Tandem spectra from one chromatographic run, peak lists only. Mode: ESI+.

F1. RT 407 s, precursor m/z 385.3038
mz,intensity
262.1560,74
263.1589,68
301.1505,72
304.3496,72
325.9723,74
336.0981,94
342.2172,100
350.9452,68
359.2203,96
361.2332,70
367.1570,74
374.1137,81
381.1705,85
383.1972,74

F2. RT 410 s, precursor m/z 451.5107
mz,intensity
133.0825,34
162.1343,33
175.0910,32
177.1069,40
214.2235,32
239.1554,35
257.2428,100
281.9030,34
283.1748,41
301.2825,36
385.1778,32
403.3158,32
449.1873,29
449.2872,53

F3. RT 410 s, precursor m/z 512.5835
mz,intensity
133.0794,21
206.9872,22
221.1325,23
239.1675,24
301.2816,22
302.1803,22
396.7215,21
401.1808,24
461.2996,21
489.2251,23
495.3837,100
496.4464,23
509.3195,21
509.7731,21

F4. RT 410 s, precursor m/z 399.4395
mz,intensity
175.1425,93
225.1886,80
249.1381,65
264.8659,58
283.2570,68
307.2166,57
310.2829,100
311.9641,68
318.0064,78
340.2548,58
341.2650,68
357.1451,58
375.9902,87
397.2368,62

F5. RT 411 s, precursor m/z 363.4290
mz,intensity
111.1164,20
133.0832,35
134.0845,24
136.9173,18
164.9794,17
169.1924,18
177.1072,23
195.1202,100
213.2083,22
257.2444,21
281.2403,29
297.2336,21
324.6802,20
344.1973,28

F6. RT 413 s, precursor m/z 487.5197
mz,intensity
175.0003,93
189.0408,100
239.1644,70
247.1415,73
273.1783,77
311.2967,95
317.0774,77
375.2613,91
408.3224,96
450.7913,73
465.2741,84
485.1965,73
485.2777,89
485.7932,82

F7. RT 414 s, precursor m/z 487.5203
mz,intensity
102.0627,83
166.0878,96
273.0500,79
283.2643,79
307.7224,87
337.2094,96
380.9411,79
411.2385,92
422.7332,100
425.3310,89
453.2940,100
469.3474,87
485.2764,85
485.3760,77

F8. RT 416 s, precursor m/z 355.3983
mz,intensity
114.0766,48
198.2441,64
262.9490,53
299.1681,58
300.3670,57
306.9028,53
314.2950,52
324.9311,52
331.3018,91
332.2967,52
338.3452,51
353.2674,48
353.3064,75
353.3535,100

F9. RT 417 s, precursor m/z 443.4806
mz,intensity
125.0707,79
133.8679,88
307.2199,71
309.2951,100
335.0735,90
382.3365,90
385.8580,73
398.2248,85
404.1593,90
414.8376,88
425.3350,75
432.9815,71
441.2577,77
441.3124,73

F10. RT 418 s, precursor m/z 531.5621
mz,intensity
166.0905,86
229.9131,72
235.0038,72
254.1538,65
292.9098,92
301.2022,60
331.2118,74
396.9792,63
405.2283,75
431.2941,100
477.3696,60
502.3070,68
529.3050,60
529.3982,75

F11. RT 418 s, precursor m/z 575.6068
mz,intensity
109.1036,90
168.1019,73
199.1221,67
226.9418,63
257.2083,62
333.1606,63
336.2732,67
346.1714,68
418.4242,65
483.9701,62
484.2415,79
492.1023,76
508.9604,62
573.3708,100

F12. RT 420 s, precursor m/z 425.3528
mz,intensity
126.0942,31
169.1198,50
189.8787,26
212.0678,50
282.0799,48
301.9207,28
322.1714,39
332.0028,49
358.2664,39
362.8988,29
368.1067,34
385.1765,100
387.1645,38
423.2929,32

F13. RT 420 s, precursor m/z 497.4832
mz,intensity
133.0908,64
201.1600,61
212.1055,100
309.2356,61
362.7510,55
373.9209,90
390.9323,68
408.2136,60
409.1146,61
437.2192,63
452.9566,58
456.9037,66
478.1609,56
495.2442,66

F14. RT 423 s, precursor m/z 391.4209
mz,intensity
237.9811,68
246.1508,74
250.9063,81
293.7549,100
296.7774,40
315.0221,75
329.1881,96
345.1539,64
353.2823,64
364.7549,40
375.2188,58
385.8229,57
386.8241,38
389.3741,83

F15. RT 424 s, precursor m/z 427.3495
mz,intensity
142.9364,100
144.0820,93
226.9477,69
230.9944,69
350.3635,90
357.0171,73
380.8827,70
387.2036,70
388.7714,84
398.2088,70
411.9570,82
412.2963,72
424.7483,70
425.2488,88

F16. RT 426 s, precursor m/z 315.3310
mz,intensity
157.1188,73
159.1155,39
179.0028,100
222.0314,91
248.1715,96
255.2110,55
264.1667,45
268.7986,57
269.2359,96
271.8904,70
273.1517,75
297.2539,70
303.1146,79
313.3604,59

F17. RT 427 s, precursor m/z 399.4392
mz,intensity
169.1380,67
207.7809,69
220.1440,67
228.8854,77
262.9361,79
265.9713,70
272.9777,67
308.9873,77
311.3003,66
316.6842,92
353.3459,72
355.2261,100
394.7580,64
396.7095,64

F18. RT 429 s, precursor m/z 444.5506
mz,intensity
165.0101,21
226.9479,20
241.1226,28
243.9829,27
311.2883,100
312.2936,24
315.9978,26
329.6940,31
387.1257,23
399.7195,27
411.3599,33
425.2123,25
442.1765,21
442.7792,31

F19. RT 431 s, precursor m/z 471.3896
mz,intensity
133.1002,54
142.9364,100
154.9640,57
191.0653,51
195.1222,53
203.1832,63
227.0559,58
231.1247,57
253.1399,75
371.1906,65
406.0741,65
422.7704,71
441.3192,58
469.4083,63

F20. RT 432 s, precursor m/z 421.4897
mz,intensity
82.0640,71
133.0807,100
171.1028,43
239.1468,45
239.1652,70
249.1100,55
272.2617,44
288.9120,41
315.2838,39
365.2608,48
375.2153,49
393.1983,51
399.9465,54
413.3440,55

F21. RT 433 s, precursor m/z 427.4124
mz,intensity
103.9571,14
141.0671,12
151.0981,13
153.1216,12
165.0050,13
226.9449,13
285.2808,12
299.3094,13
311.2876,23
324.3326,12
347.3138,100
348.3188,15
349.3293,13
425.2961,21

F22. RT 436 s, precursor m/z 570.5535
mz,intensity
128.9525,79
133.0863,77
173.1468,76
298.1743,77
495.7683,89
508.1257,81
541.2807,83
554.3160,80
560.6222,100
560.7574,87
560.8941,90
566.8903,89
567.0323,87
567.3499,93

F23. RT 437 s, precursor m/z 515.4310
mz,intensity
165.1786,45
192.1806,54
209.0533,46
216.9609,47
221.1872,55
327.2484,53
435.1909,49
451.1711,54
509.6513,53
512.2690,73
512.3220,60
512.4357,49
513.3179,100
513.3550,46

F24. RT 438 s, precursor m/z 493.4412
mz,intensity
174.0144,10
189.0433,10
225.1048,11
302.2837,10
359.0764,11
368.9163,10
395.7387,9
409.1627,9
413.1410,9
413.3228,100
414.3247,31
428.2081,9
431.7483,9
483.8031,10

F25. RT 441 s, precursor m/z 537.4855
mz,intensity
142.9379,14
155.0927,17
177.1522,16
192.9235,19
226.9448,14
403.4956,18
457.2059,25
457.3448,100
458.3539,26
458.4108,25
517.2537,15
533.9792,19
534.8419,15
535.2906,15

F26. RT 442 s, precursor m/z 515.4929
mz,intensity
130.9987,26
133.0060,28
133.0840,27
177.1125,27
239.1530,29
350.7587,29
391.1844,26
406.6635,28
435.3201,26
435.3657,100
436.3670,27
477.2305,30
482.8064,28
513.2790,34

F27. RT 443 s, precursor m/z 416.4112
mz,intensity
125.0976,97
137.0594,79
183.0780,59
243.1415,84
255.2115,100
257.1160,76
288.9189,78
307.6774,78
338.3529,62
339.2979,79
342.1554,88
357.9921,76
385.1709,65
413.7690,69

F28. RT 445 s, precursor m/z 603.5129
mz,intensity
140.9395,48
142.9403,60
161.1123,43
210.1165,50
265.0991,48
283.1740,42
433.0852,55
491.8021,68
523.4207,100
525.4316,45
551.7422,54
570.2636,47
576.1949,61
579.0020,68

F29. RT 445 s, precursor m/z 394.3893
mz,intensity
269.8732,79
271.0022,57
283.7870,60
310.1427,53
311.1492,88
314.8491,74
325.2720,69
349.2101,55
353.6790,100
354.2854,62
377.2954,79
378.2971,67
391.2631,55
392.2634,88

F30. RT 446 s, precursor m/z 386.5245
mz,intensity
158.9651,24
215.1069,23
258.9248,29
277.8186,35
282.3542,33
293.1312,27
295.9109,25
296.8975,25
299.9120,28
324.3575,29
350.2856,29
367.8588,33
368.3858,100
369.3899,42

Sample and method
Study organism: Homo sapiens
MS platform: maXis
Preparation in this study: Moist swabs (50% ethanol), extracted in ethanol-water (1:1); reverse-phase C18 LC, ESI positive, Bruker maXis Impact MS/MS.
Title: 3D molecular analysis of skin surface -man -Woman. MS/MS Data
